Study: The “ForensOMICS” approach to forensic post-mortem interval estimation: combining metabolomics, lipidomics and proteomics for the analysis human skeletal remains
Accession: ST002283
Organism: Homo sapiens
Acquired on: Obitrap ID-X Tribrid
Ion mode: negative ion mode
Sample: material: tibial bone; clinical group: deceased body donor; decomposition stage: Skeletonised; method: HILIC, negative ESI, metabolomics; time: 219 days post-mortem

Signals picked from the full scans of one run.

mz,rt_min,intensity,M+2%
518.280,1.73,1.1e5,-
562.954,1.73,9.1e4,-
491.336,1.73,8.7e4,-
664.063,1.73,5.9e4,-
475.113,1.73,5.1e4,-
473.170,1.73,4.6e4,-
496.159,1.73,4.5e4,-
489.136,1.73,4.1e4,-
595.206,1.73,4.0e4,-
375.118,1.73,3.4e4,-
465.086,1.73,3.3e4,-
445.294,1.73,3.2e4,-
477.118,1.73,3.2e4,-
461.170,1.74,1.3e5,-
491.152,1.74,4.5e4,-
490.115,1.74,4.4e4,-
367.084,1.74,3.5e4,-
447.274,1.74,3.3e4,-
375.165,1.74,3.1e4,-
480.164,1.75,1.2e5,-
475.269,1.75,1.2e5,-
479.133,1.75,1.0e5,-
428.076,1.75,3.3e4,-
376.094,1.75,3.3e4,-
488.133,1.76,1.1e5,-
371.278,1.76,8.6e4,-
474.273,1.76,6.1e4,-
365.268,1.76,3.5e4,-
639.427,1.77,1.2e5,-
460.138,1.77,1.2e5,-
403.113,1.77,8.5e4,-
736.135,1.77,7.9e4,-
428.131,1.77,7.6e4,-
621.185,1.77,5.7e4,-
614.191,1.77,5.6e4,-
630.195,1.77,5.3e4,-
538.206,1.77,5.2e4,-
443.159,1.77,5.2e4,-
1181.210,1.77,5.0e4,-
427.135,1.77,5.0e4,-
542.885,1.77,4.4e4,-
703.408,1.77,4.2e4,-
472.104,1.77,4.0e4,-
562.073,1.77,3.4e4,-
489.165,1.77,2.8e4,-
580.122,1.78,1.6e5,-
639.195,1.78,8.4e4,-
638.277,1.78,7.8e4,-
653.248,1.78,7.2e4,-
855.029,1.78,6.9e4,-
376.138,1.78,6.5e4,-
637.180,1.78,6.1e4,-
616.216,1.78,5.7e4,-
651.233,1.78,4.3e4,-
785.269,1.78,4.3e4,-
679.463,1.78,3.8e4,-
536.192,1.78,3.8e4,-
535.019,1.78,3.8e4,-
656.245,1.78,3.8e4,-
804.264,1.78,3.4e4,-
474.117,1.78,3.3e4,-
444.143,1.79,1.5e5,-
464.170,1.79,7.4e4,-
375.272,1.79,7.4e4,-
520.195,1.79,7.3e4,-
644.247,1.79,5.7e4,-
626.237,1.79,5.7e4,-
487.204,1.79,5.6e4,-
358.128,1.79,5.2e4,-
540.888,1.79,5.1e4,-
370.164,1.79,5.0e4,-
974.074,1.79,4.9e4,-
578.866,1.79,3.9e4,-
589.445,1.79,3.0e4,-
787.284,1.80,1.5e5,-
500.100,1.80,1.5e5,-
463.325,1.80,1.2e5,-
420.281,1.80,1.0e5,-
654.232,1.80,1.0e5,-
741.053,1.80,9.7e4,-
472.138,1.80,7.9e4,-
712.270,1.80,7.1e4,-
803.279,1.80,6.8e4,-
503.216,1.80,5.3e4,-
443.206,1.80,4.9e4,-
606.272,1.80,4.6e4,-
462.328,1.80,4.5e4,-
487.055,1.80,4.4e4,-
655.263,1.80,4.0e4,-
481.149,1.80,3.8e4,-
386.122,1.81,9.4e4,-
514.891,1.81,8.0e4,-
559.022,1.81,6.6e4,-
433.126,1.81,6.6e4,-
494.216,1.81,6.0e4,-
618.308,1.81,5.8e4,-
356.112,1.81,5.6e4,-
389.159,1.81,5.5e4,-
688.237,1.81,4.7e4,-
461.122,1.81,4.2e4,-
379.209,1.81,4.2e4,-
377.195,1.81,4.1e4,-
569.100,1.81,4.0e4,-
670.226,1.81,3.8e4,-
642.232,1.81,3.8e4,-
492.201,1.81,3.7e4,-
374.168,1.81,3.2e4,-
561.154,1.81,2.7e4,-
408.104,1.82,1.4e5,-
873.320,1.82,1.1e5,-
583.116,1.82,7.3e4,-
493.317,1.82,6.6e4,-
487.001,1.82,6.1e4,-
625.379,1.82,5.9e4,-
713.305,1.82,5.2e4,-
485.058,1.82,5.0e4,-
428.148,1.82,5.0e4,-
611.362,1.82,4.6e4,-
731.396,1.82,4.3e4,-
622.420,1.82,4.3e4,-
769.273,1.82,4.2e4,-
646.854,1.82,3.9e4,-
496.232,1.82,3.8e4,-
481.167,1.82,3.6e4,-
475.288,1.82,3.5e4,-
358.991,1.82,3.5e4,-
375.040,1.82,3.4e4,-
489.357,1.82,3.3e4,-
426.170,1.82,3.2e4,-
386.159,1.82,2.9e4,-
515.129,1.83,1.0e5,-
596.190,1.83,7.6e4,-
636.221,1.83,6.3e4,-
484.869,1.83,5.6e4,-
381.224,1.83,5.1e4,-
758.044,1.83,4.9e4,-
638.236,1.83,4.9e4,-
605.440,1.83,4.8e4,-
628.252,1.83,4.3e4,-
695.505,1.83,3.8e4,-
637.088,1.83,3.7e4,-
463.138,1.83,3.4e4,-
718.852,1.83,3.2e4,-
530.145,1.83,2.9e4,-
365.138,1.84,1.6e5,-
666.308,1.84,1.2e5,-
419.169,1.84,1.1e5,-
440.996,1.84,9.1e4,-
732.429,1.84,6.3e4,-
473.289,1.84,6.3e4,-
354.133,1.84,6.2e4,-
432.180,1.84,6.2e4,-
792.856,1.84,5.9e4,-
672.242,1.84,5.8e4,-
368.148,1.84,5.6e4,-
521.911,1.84,5.4e4,-
506.216,1.84,5.1e4,-
845.325,1.84,4.9e4,-
479.226,1.84,4.6e4,-
650.865,1.84,4.5e4,-
594.851,1.84,4.5e4,-
746.443,1.84,4.3e4,-
475.325,1.84,4.2e4,-
671.258,1.84,4.0e4,-
426.133,1.84,3.9e4,-
610.825,1.84,3.9e4,-
464.327,1.84,3.7e4,-
416.881,1.84,3.7e4,-
558.999,1.84,3.7e4,-
643.440,1.84,3.6e4,-
632.323,1.84,3.5e4,-
474.851,1.84,3.1e4,-
361.163,1.84,2.8e4,-
394.890,1.84,2.7e4,-
724.870,1.85,1.1e5,-
402.109,1.85,1.1e5,-
353.198,1.85,1.0e5,-
973.071,1.85,9.4e4,-
578.201,1.85,9.4e4,-
740.843,1.85,9.3e4,-
354.169,1.85,9.1e4,-
397.224,1.85,7.1e4,-
502.185,1.85,6.5e4,-
363.214,1.85,6.4e4,-
808.831,1.85,6.2e4,-
413.122,1.85,6.2e4,-
411.122,1.85,5.9e4,-
651.103,1.85,5.6e4,-
688.830,1.85,5.2e4,-
395.128,1.85,4.0e4,-
423.007,1.85,4.0e4,-
442.128,1.85,3.9e4,-
377.002,1.85,3.7e4,-
531.104,1.85,3.7e4,-
375.179,1.85,3.6e4,-
577.195,1.85,3.4e4,-
860.843,1.85,2.9e4,-
454.110,1.86,1.4e5,-
672.856,1.86,1.2e5,-
535.364,1.86,7.8e4,-
582.878,1.86,5.9e4,-
414.169,1.86,5.8e4,-
1082.619,1.86,5.7e4,-
843.241,1.86,5.2e4,-
630.324,1.86,5.0e4,-
684.251,1.86,4.8e4,-
741.219,1.86,3.7e4,-
730.821,1.86,2.8e4,-
433.220,1.87,1.0e5,-
552.856,1.87,8.8e4,-
620.843,1.87,7.1e4,-
448.144,1.87,5.0e4,-
462.877,1.87,4.2e4,-
639.396,1.88,4.4e4,-
526.865,1.88,4.4e4,-
744.428,1.88,4.1e4,-
530.865,1.88,3.4e4,-
445.128,1.88,3.3e4,-
701.385,1.89,5.1e4,-
756.817,1.89,4.1e4,-
560.076,1.90,9.6e4,-
532.162,1.90,4.0e4,-
369.133,1.90,3.9e4,-
726.416,1.90,3.5e4,-
375.051,1.90,2.8e4,-
726.284,1.91,7.4e4,-
1064.667,1.91,7.0e4,-
653.411,1.91,5.6e4,-
665.119,1.91,5.3e4,-
545.245,1.91,5.2e4,-
713.469,1.91,4.2e4,-
441.249,1.91,4.0e4,-
749.080,1.91,3.8e4,-
667.427,1.91,3.7e4,-
613.105,1.91,3.6e4,-
729.495,1.91,3.1e4,-
406.269,1.91,2.9e4,-
409.143,1.91,4.8e4,-
771.542,1.91,4.7e4,-
772.545,1.91,4.5e4,-
829.331,1.91,4.1e4,-
395.242,1.92,1.5e5,-
461.157,1.92,1.5e5,-
529.144,1.92,1.1e5,-
597.132,1.92,9.1e4,-
1024.637,1.92,5.3e4,-
733.106,1.92,4.8e4,-
357.169,1.92,4.5e4,-
478.185,1.92,3.2e4,-
579.065,1.92,3.1e4,-
1128.673,1.93,1.4e5,37
657.456,1.93,1.1e5,-
802.484,1.93,9.2e4,-
715.401,1.93,8.9e4,-
1146.683,1.93,7.8e4,-
1078.683,1.93,7.2e4,-
828.485,1.93,6.1e4,-
624.319,1.93,5.5e4,-
511.078,1.93,5.5e4,-
517.214,1.93,4.9e4,-
1054.638,1.93,4.8e4,-
689.390,1.93,4.6e4,-
469.256,1.93,4.5e4,-
481.256,1.93,4.4e4,-
375.023,1.93,3.8e4,-
770.454,1.93,3.7e4,-
546.248,1.93,3.4e4,-
487.204,1.93,3.2e4,-
703.407,1.93,3.0e4,-
477.131,1.93,2.7e4,-
867.496,1.94,1.6e5,-
997.618,1.94,1.0e5,55
854.408,1.94,9.6e4,28
794.500,1.94,8.3e4,-
695.430,1.94,7.3e4,-
818.457,1.94,6.1e4,-
1121.624,1.94,5.7e4,-
651.373,1.94,4.7e4,-
648.188,1.94,4.3e4,-
759.457,1.94,4.0e4,-
534.211,1.94,4.0e4,-
519.211,1.94,3.9e4,-
820.459,1.94,3.7e4,-
555.126,1.94,3.7e4,-
947.589,1.94,3.5e4,-
357.012,1.94,3.1e4,-
503.356,1.94,3.0e4,-
1161.702,1.94,2.8e4,-
366.133,1.95,9.6e4,-
861.506,1.95,5.0e4,-
862.507,1.95,4.7e4,-
557.122,1.95,4.5e4,-
355.153,1.95,4.3e4,-
568.289,1.95,4.0e4,-
882.409,1.95,3.9e4,-
884.491,1.95,3.6e4,-
1004.590,1.95,3.2e4,-
524.183,1.95,3.0e4,-
490.260,1.95,2.9e4,-
356.185,1.96,1.3e5,-
958.492,1.96,7.9e4,-
816.497,1.96,5.9e4,-
553.329,1.96,5.0e4,-
449.060,1.96,4.1e4,-
980.476,1.97,1.3e5,-
694.427,1.97,1.2e5,-
784.471,1.97,9.1e4,-
758.454,1.97,7.1e4,-
830.401,1.97,6.3e4,-
433.010,1.97,5.7e4,-
681.442,1.97,5.6e4,-
757.422,1.97,5.2e4,-
660.397,1.97,4.9e4,-
795.503,1.97,4.9e4,-
890.376,1.97,4.7e4,-
1090.715,1.97,4.5e4,-
960.473,1.97,3.9e4,-
851.465,1.97,3.8e4,-
752.489,1.97,3.6e4,-
427.283,1.97,3.4e4,-
862.467,1.97,3.3e4,-
854.456,1.97,3.2e4,-
554.331,1.97,3.1e4,-
705.372,1.97,2.7e4,-
916.476,1.98,1.2e5,-
924.508,1.98,9.0e4,-
764.525,1.98,8.8e4,-
1198.725,1.98,8.6e4,-
792.464,1.98,7.0e4,-
827.522,1.98,6.8e4,-
365.229,1.98,5.6e4,-
387.285,1.98,5.5e4,-
864.484,1.98,5.3e4,-
598.300,1.98,5.2e4,-
826.526,1.98,4.8e4,-
887.500,1.98,4.7e4,-
750.510,1.98,4.5e4,-
618.369,1.98,4.2e4,-
539.430,1.98,3.4e4,-
475.173,1.99,1.0e5,-
822.435,1.99,7.9e4,-
439.352,1.99,7.8e4,-
1040.533,1.99,6.7e4,-
883.489,1.99,5.9e4,-
421.028,1.99,4.4e4,-
832.471,1.99,3.7e4,-
1160.700,1.99,3.6e4,-
878.515,1.99,3.0e4,-
1142.689,2.00,1.1e5,31
365.216,2.00,1.1e5,-
621.416,2.00,7.7e4,-
793.462,2.00,7.0e4,-
543.160,2.00,6.3e4,-
671.472,2.00,6.1e4,-
1048.649,2.00,5.9e4,-
367.229,2.00,5.1e4,-
611.147,2.00,5.0e4,-
557.262,2.00,4.8e4,-
943.547,2.00,4.5e4,-
417.226,2.00,3.5e4,-
884.409,2.00,3.5e4,-
1104.732,2.00,3.5e4,-
508.029,2.00,3.2e4,-
605.440,2.00,3.1e4,-
741.498,2.00,2.7e4,-
355.283,2.00,2.7e4,-
964.470,2.01,1.5e5,-
926.557,2.01,1.3e5,-
521.081,2.01,1.1e5,-
382.164,2.01,6.7e4,-
632.384,2.01,6.5e4,-
571.286,2.01,5.4e4,-
1108.705,2.01,5.2e4,-
507.028,2.01,5.0e4,-
497.026,2.01,4.4e4,-
699.073,2.01,3.9e4,-
627.500,2.01,3.8e4,-
524.249,2.01,3.2e4,-
417.209,2.01,2.8e4,-
814.505,2.02,1.5e5,-
806.477,2.02,9.9e4,-
788.486,2.02,9.1e4,-
489.183,2.02,8.1e4,-
585.097,2.02,7.8e4,45
655.405,2.02,4.9e4,-
813.506,2.02,4.2e4,-
473.322,2.02,4.0e4,-
701.421,2.02,4.0e4,-
602.086,2.02,3.2e4,-
711.488,2.02,3.2e4,-
730.498,2.02,3.0e4,-
491.264,2.02,2.9e4,-
381.230,2.03,6.7e4,-
626.451,2.03,5.8e4,-
445.083,2.03,4.6e4,-
463.092,2.03,3.8e4,-
740.527,2.03,3.7e4,-
683.421,2.03,3.3e4,-
766.504,2.03,2.9e4,-
888.502,2.03,2.8e4,-
